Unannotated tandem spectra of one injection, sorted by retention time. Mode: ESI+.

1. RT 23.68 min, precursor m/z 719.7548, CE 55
53.457|62
54.874|60
58.169|70
59.401|71
60.606|64
61.594|61
67.594|65
78.526|68
95.608|69
107.345|65
125.287|69
151.969|76
155.790|81
336.526|76
467.182|82
625.727|100

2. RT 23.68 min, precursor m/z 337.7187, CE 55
54.875|76
60.376|73
97.740|78
103.319|76
139.683|91
236.596|100
262.460|95

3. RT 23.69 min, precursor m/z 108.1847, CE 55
50.230|79
50.406|76
51.547|86
53.334|74
69.227|100

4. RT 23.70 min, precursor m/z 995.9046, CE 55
72.116|100
110.855|87
153.504|84
155.378|98
209.546|91
217.074|89
220.892|96

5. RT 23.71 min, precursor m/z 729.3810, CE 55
63.097|69
63.756|68
65.488|76
91.456|85
99.369|86
124.321|80
126.419|80
263.453|100
345.829|100
588.321|88

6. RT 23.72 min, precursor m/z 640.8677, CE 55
100.134|83
103.104|79
146.419|79
210.550|100
529.859|99

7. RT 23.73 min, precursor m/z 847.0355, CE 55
65.336|80
100.823|94
163.730|88
342.315|100
599.665|94

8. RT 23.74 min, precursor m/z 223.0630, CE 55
51.890|67
52.103|69
69.088|63
102.464|69
190.858|98
200.579|100

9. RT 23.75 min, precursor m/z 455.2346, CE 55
51.860|69
52.407|88
53.625|73
67.317|76
67.449|68
99.276|85
111.774|77
120.258|99
123.713|80
141.297|100
224.028|83
382.119|85

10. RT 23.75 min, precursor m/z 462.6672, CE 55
57.174|88
77.322|85
193.447|93
212.288|93
388.727|100
434.433|99

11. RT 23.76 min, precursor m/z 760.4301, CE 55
59.094|91
67.595|74
70.731|78
75.383|69
114.575|89
121.140|84
158.292|90
175.295|91
330.353|91
601.270|100

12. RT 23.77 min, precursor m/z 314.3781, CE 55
57.075|83
66.247|88
81.850|86
94.230|93
97.173|91
158.468|100
183.386|87

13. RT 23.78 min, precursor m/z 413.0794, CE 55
53.028|57
64.970|72
78.942|71
88.054|100
151.897|71
178.157|79

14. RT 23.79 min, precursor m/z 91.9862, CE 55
53.546|93
57.919|100
58.228|100
62.138|94

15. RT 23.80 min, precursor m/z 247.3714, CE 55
79.656|83
80.753|100
95.083|88
116.434|87
125.823|92
132.027|93

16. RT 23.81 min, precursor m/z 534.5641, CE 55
94.898|91
136.137|97
139.831|84
214.057|84
219.820|86
367.163|96
415.709|100

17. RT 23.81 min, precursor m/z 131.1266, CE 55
51.406|69
52.349|78
52.652|67
56.568|73
63.226|79
66.913|74
77.339|82
100.925|96
102.214|100

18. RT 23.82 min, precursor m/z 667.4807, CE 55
50.452|60
68.158|61
72.580|66
84.505|67
88.656|70
148.002|85
318.335|84
562.132|100

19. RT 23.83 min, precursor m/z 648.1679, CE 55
79.099|79
118.957|90
535.742|93
547.721|100
577.997|82

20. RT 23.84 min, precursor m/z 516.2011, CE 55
226.656|89
297.262|100
314.171|92
341.709|89

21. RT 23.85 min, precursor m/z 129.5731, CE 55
61.060|98
61.480|94
68.718|86
75.956|91
98.667|91
115.166|100

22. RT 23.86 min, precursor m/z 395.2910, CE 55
75.723|77
78.861|80
87.783|72
139.522|78
142.764|78
177.330|100
237.060|78

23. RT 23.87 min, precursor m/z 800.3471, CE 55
142.898|86
210.238|81
453.377|92
722.301|100

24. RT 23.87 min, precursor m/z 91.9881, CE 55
56.253|73
59.190|81
61.173|77
63.472|91
73.431|84
74.367|95
79.406|86
80.439|75
85.395|100

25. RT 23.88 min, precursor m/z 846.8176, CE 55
60.029|88
73.384|84
101.433|83
131.565|82
147.735|96
352.459|100

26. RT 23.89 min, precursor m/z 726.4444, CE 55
60.967|73
197.933|90
282.803|100
450.721|91

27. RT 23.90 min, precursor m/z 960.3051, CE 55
84.880|86
226.288|79
361.250|87
405.127|82
456.152|84
464.052|88
588.940|88
654.119|83
756.519|88
844.723|100

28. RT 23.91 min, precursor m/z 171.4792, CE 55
50.469|75
54.834|91
78.876|84
91.261|95
124.729|100
125.450|87

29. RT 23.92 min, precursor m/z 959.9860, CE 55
152.080|84
290.038|96
298.085|89
312.018|89
396.768|90
443.318|100

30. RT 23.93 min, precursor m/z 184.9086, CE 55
60.565|84
63.900|80
69.208|79
73.200|78
106.317|100
113.788|88
135.226|98
140.906|89

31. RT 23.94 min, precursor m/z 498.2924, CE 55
79.882|77
121.867|90
216.266|85
298.259|80
413.015|81
420.668|100

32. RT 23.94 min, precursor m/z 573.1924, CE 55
50.489|78
50.752|62
54.608|70
62.236|71
81.761|76
102.714|86
113.447|86
139.580|96
232.435|100
241.712|88

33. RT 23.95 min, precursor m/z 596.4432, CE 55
63.613|83
70.835|72
83.712|75
117.768|80
157.391|76
189.001|90
239.449|100

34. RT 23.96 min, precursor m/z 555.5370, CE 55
50.410|70
52.810|73
59.891|88
82.881|79
113.631|88
320.638|100

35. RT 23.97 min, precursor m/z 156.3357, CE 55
51.371|91
62.264|88
92.560|93
95.726|95
128.036|98
145.318|100

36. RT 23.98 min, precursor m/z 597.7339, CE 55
56.990|88
67.886|100
84.073|90
218.961|94

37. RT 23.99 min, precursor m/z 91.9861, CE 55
60.773|99
72.251|100

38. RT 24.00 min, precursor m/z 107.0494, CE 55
57.003|100
64.369|99

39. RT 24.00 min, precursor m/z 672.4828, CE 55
50.035|61
220.932|88
227.852|75
315.715|95
332.752|89
400.266|100
587.525|87

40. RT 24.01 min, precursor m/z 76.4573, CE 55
53.634|96
55.512|89
55.759|98
56.798|92
56.815|87
59.950|98
60.371|92
61.450|85
61.868|88
61.871|92
62.180|96
63.148|88
66.090|94
67.109|97
67.223|100
69.845|98
70.147|87
71.188|92

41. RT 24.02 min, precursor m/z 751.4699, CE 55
59.041|74
69.904|96
74.427|85
79.552|100
137.737|94
198.856|91
305.569|98

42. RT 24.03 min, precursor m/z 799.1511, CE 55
88.876|88
97.061|80
119.015|83
427.289|78
554.476|97
598.393|100
740.345|88

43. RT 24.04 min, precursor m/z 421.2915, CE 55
64.957|77
207.901|87
237.916|89
270.727|100

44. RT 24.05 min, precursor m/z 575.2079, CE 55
72.674|69
95.462|74
97.868|71
127.322|76
174.608|100
446.378|80
514.396|81

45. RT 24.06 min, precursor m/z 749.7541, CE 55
93.892|98
153.178|96
315.577|100
321.425|96
369.705|98

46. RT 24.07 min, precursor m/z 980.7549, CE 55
141.143|100
313.048|92
360.177|87
407.144|95
433.721|97
701.162|82
701.495|87

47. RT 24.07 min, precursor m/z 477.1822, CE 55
69.073|88
183.153|96
236.066|96
248.973|100
297.871|100

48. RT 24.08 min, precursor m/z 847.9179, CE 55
110.143|80
132.966|66
196.992|77
203.131|74
562.206|100
739.543|86

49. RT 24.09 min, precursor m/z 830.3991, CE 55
80.946|89
370.660|100
439.424|99
610.904|88
643.150|90

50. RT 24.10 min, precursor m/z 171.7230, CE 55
50.414|74
63.516|86
82.798|86
82.864|78
119.106|100

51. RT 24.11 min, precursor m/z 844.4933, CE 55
60.949|78
237.101|88
237.198|87
297.868|95
316.167|84
690.557|100
710.855|92

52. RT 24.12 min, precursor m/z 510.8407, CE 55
57.247|85
65.003|80
66.380|84
69.331|91
297.777|98
376.203|100

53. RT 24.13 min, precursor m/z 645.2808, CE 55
62.920|89
135.959|80
142.925|87
220.807|100

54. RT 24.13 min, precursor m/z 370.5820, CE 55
54.418|89
61.167|75
61.374|85
67.897|71
71.819|77
75.719|82
77.443|94
83.837|85
87.988|100
176.685|81
183.367|92

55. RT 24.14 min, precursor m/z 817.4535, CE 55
63.935|71
194.784|81
670.406|87
781.455|100

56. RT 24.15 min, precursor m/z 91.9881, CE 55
53.864|80
62.767|84
64.242|84
83.712|100
84.704|98

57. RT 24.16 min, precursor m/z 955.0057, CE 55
91.149|76
91.937|93
94.201|83
94.827|80
127.149|97
160.291|94
262.152|100

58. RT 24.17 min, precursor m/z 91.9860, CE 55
54.638|81
60.823|87
63.565|91
72.777|100
74.270|90

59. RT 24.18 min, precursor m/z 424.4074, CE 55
69.295|81
75.158|85
146.784|94
151.020|96
160.723|89
183.643|100
329.478|90

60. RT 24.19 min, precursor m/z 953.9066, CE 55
80.279|98
95.644|90
99.114|79
144.660|87
147.466|86
199.686|92
225.040|100
282.255|92
296.490|91

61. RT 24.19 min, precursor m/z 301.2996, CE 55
54.667|77
89.242|100
113.557|80
134.002|93
146.475|92
162.573|85
186.577|95
205.307|89

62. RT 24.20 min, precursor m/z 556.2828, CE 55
63.997|87
91.049|92
242.983|92
246.302|100
275.241|86
362.124|90

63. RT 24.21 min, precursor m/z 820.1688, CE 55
65.001|74
66.033|79
89.336|74
91.912|83
112.603|100
242.426|91

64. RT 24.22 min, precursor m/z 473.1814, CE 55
59.065|76
80.003|86
83.972|79
200.182|80
422.810|100

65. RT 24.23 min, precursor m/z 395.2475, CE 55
50.249|67
50.798|78
52.472|67
54.152|72
56.805|61
68.558|64
75.569|70
77.664|69
79.851|81
84.801|68
93.824|78
105.650|81
117.360|72
203.436|82
219.496|78
252.823|86
303.520|100

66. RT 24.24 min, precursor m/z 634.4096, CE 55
70.401|80
84.968|79
540.217|100

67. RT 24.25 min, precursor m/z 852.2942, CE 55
67.017|76
73.982|66
185.094|88
728.161|100
748.989|99

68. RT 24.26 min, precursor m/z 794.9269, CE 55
72.063|89
122.839|94
154.895|95
163.093|96
165.854|100

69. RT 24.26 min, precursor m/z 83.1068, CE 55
55.775|100
57.076|100

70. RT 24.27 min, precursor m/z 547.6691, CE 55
125.137|94
149.026|94
378.454|100
442.913|97

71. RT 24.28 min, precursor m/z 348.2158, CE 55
53.644|64
60.488|76
62.525|73
96.913|94
183.573|75
286.775|96
313.366|100

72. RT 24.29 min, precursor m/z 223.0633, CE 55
61.125|100
61.583|86
63.885|84
64.711|85
116.837|90
128.356|87

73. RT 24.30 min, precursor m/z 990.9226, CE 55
76.944|75
126.256|72
143.750|75
239.323|93
245.806|93
741.506|100

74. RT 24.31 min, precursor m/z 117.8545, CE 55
51.191|73
52.357|83
61.836|84
62.178|82
70.315|93
86.360|88
96.488|100
98.477|100

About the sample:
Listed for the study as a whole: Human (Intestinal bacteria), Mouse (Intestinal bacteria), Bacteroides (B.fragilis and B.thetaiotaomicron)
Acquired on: Thermo Q-Exactive HF
Study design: Stable isotope-resolved metabolomics of polyamine biosynthesis by gut microbes. Fecal microbes from healthy humans and mice, and single Bacteroides strains, were incubated anaerobically with 13C-labelled inulin. Human and mouse microbiomes are compared.
Material: culture medium supernatant
Method: Fmoc-derivatization-LC-HRMS
Time: 24 h
Treatment: 13C-labelled inulin tracer
Study: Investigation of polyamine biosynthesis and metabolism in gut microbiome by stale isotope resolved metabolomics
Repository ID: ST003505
